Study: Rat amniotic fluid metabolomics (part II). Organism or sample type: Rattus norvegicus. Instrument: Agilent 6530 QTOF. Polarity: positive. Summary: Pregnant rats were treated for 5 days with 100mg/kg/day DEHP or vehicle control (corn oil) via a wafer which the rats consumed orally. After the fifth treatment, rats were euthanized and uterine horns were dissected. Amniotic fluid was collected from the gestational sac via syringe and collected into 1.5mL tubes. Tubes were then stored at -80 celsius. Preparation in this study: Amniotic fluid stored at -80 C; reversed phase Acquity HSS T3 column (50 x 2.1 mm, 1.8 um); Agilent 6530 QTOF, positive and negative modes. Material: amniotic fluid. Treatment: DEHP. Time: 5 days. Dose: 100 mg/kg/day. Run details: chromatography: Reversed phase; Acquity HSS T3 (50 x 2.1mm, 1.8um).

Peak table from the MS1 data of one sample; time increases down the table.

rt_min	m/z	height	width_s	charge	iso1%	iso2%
22.15	333.248	5.6e3	4	-	-	-
22.15	398.224	3.0e3	9	-	-	-
22.15	190.627	2.5e3	8	-	-	-
22.16	350.302	5.9e3	6	-	-	-
22.16	405.243	2.5e3	5	-	-	-
22.16	300.231	2.0e3	4	-	-	-
22.16	336.253	1.8e3	7	-	-	-
22.16	368.258	1.8e3	7	-	-	-
22.17	399.246	2.1e3	3	-	-	-
22.18	546.369	2.9e3	4	1	48	-
22.18	292.655	2.9e3	4	-	-	-
22.18	172.972	2.5e3	9	-	-	-
22.18	386.399	2.0e3	3	-	-	-
22.18	181.623	1.8e3	8	-	-	-
22.18	307.246	7.7e3	5	-	-	-
22.18	140.962	6.2e3	6	-	-	-
22.18	152.947	3.0e3	8	-	-	-
22.18	176.955	2.8e3	7	-	-	-
22.18	251.048	2.4e3	3	-	-	-
22.18	284.164	2.4e3	4	-	-	-
22.18	92.474	2.1e3	7	-	-	-
22.18	317.238	1.9e3	4	-	-	-
22.19	429.311	8.3e3	2	-	-	-
22.19	358.245	4.4e3	4	-	-	-
22.19	306.179	2.0e3	5	-	-	-
22.19	140.069	1.9e3	7	-	-	-
22.19	133.974	1.8e3	6	-	-	-
22.20	331.226	7.4e3	5	-	-	-
22.20	115.958	5.9e3	9	-	-	-
22.20	144.980	4.8e3	6	-	-	-
22.20	185.994	3.9e3	4	-	-	-
22.20	325.222	3.3e3	3	-	-	-
22.20	203.052	2.6e3	6	-	-	-
22.20	293.214	2.6e3	8	-	-	-
22.20	291.227	2.6e3	9	-	-	-
22.20	343.210	2.4e3	8	-	-	-
22.21	214.918	5.1e3	7	-	-	-
22.21	144.977	4.3e3	6	-	-	-
22.21	427.250	4.1e3	3	-	-	-
22.21	351.258	3.6e3	3	-	-	-
22.21	382.254	2.7e3	6	-	-	-
22.21	253.212	2.2e3	3	-	-	-
22.21	349.240	2.2e3	5	-	-	-
22.21	161.109	2.2e3	12	-	-	-
22.21	211.933	2.2e3	61	-	-	-
22.21	383.248	1.8e3	9	-	-	-
22.22	639.409	9.6e3	4	1	47	13
22.22	683.434	8.5e3	4	1	42	-
22.22	337.257	7.7e3	5	-	-	-
22.22	188.918	3.2e3	7	-	-	-
22.22	144.066	3.0e3	6	-	-	-
22.22	353.260	2.3e3	3	-	-	-
22.22	112.987	2.1e3	6	-	-	-
22.22	350.210	1.9e3	3	-	-	-
22.22	428.243	1.8e3	3	-	-	-
22.23	382.261	3.0e3	8	-	-	-
22.23	303.232	2.6e3	4	-	-	-
22.23	727.459	7.7e3	4	1	44	-
22.23	397.241	3.6e3	5	-	-	-
22.24	416.772	4.2e3	5	-	-	-
22.24	419.254	4.1e3	4	2	47	-
22.24	571.346	2.3e3	6	-	-	-
22.24	583.297	1.9e3	4	-	-	-
22.25	576.281	1.0e4	4	1	39	45
22.25	433.784	6.3e3	4	2	57	-
22.25	771.484	5.9e3	4	-	-	-
22.25	772.478	4.7e3	4	-	-	-
22.25	275.135	4.6e3	3	-	-	-
22.25	440.790	4.0e3	5	-	-	-
22.25	522.794	3.7e3	2	-	-	-
22.25	280.171	3.6e3	4	-	-	-
22.25	602.277	3.3e3	4	1	51	-
22.25	419.260	3.0e3	5	-	-	-
22.25	859.535	2.3e3	3	-	-	-
22.26	269.644	1.0e4	4	-	-	-
22.26	765.986	9.3e3	2	2	86	-
22.26	296.147	8.9e3	4	-	-	-
22.26	598.267	7.4e3	3	1	39	60
22.26	557.289	7.1e3	3	2	57	-
22.26	521.636	6.8e3	3	-	-	-
22.26	417.771	5.6e3	2	2	55	-
22.26	523.800	5.1e3	3	-	-	-
22.26	588.246	4.1e3	2	-	-	-
22.26	591.262	3.9e3	4	-	-	-
22.26	797.470	3.7e3	3	2	60	-
22.26	463.283	3.6e3	3	-	-	-
22.26	771.965	3.5e3	2	-	-	-
22.26	295.646	3.4e3	4	-	-	-
22.26	815.513	3.4e3	3	1	50	-
22.26	599.438	3.1e3	2	-	-	-
22.26	544.783	3.0e3	3	1	51	-
22.26	773.965	2.8e3	2	-	-	-
22.26	403.763	2.8e3	3	-	-	-
22.26	534.788	2.6e3	3	-	-	-
22.26	550.288	2.6e3	2	-	-	-
22.26	799.964	2.6e3	2	-	-	-
22.26	535.790	2.5e3	3	-	-	-
22.26	526.951	2.4e3	2	-	-	-
22.26	792.956	2.4e3	3	-	-	-
22.26	278.631	2.4e3	5	-	-	-
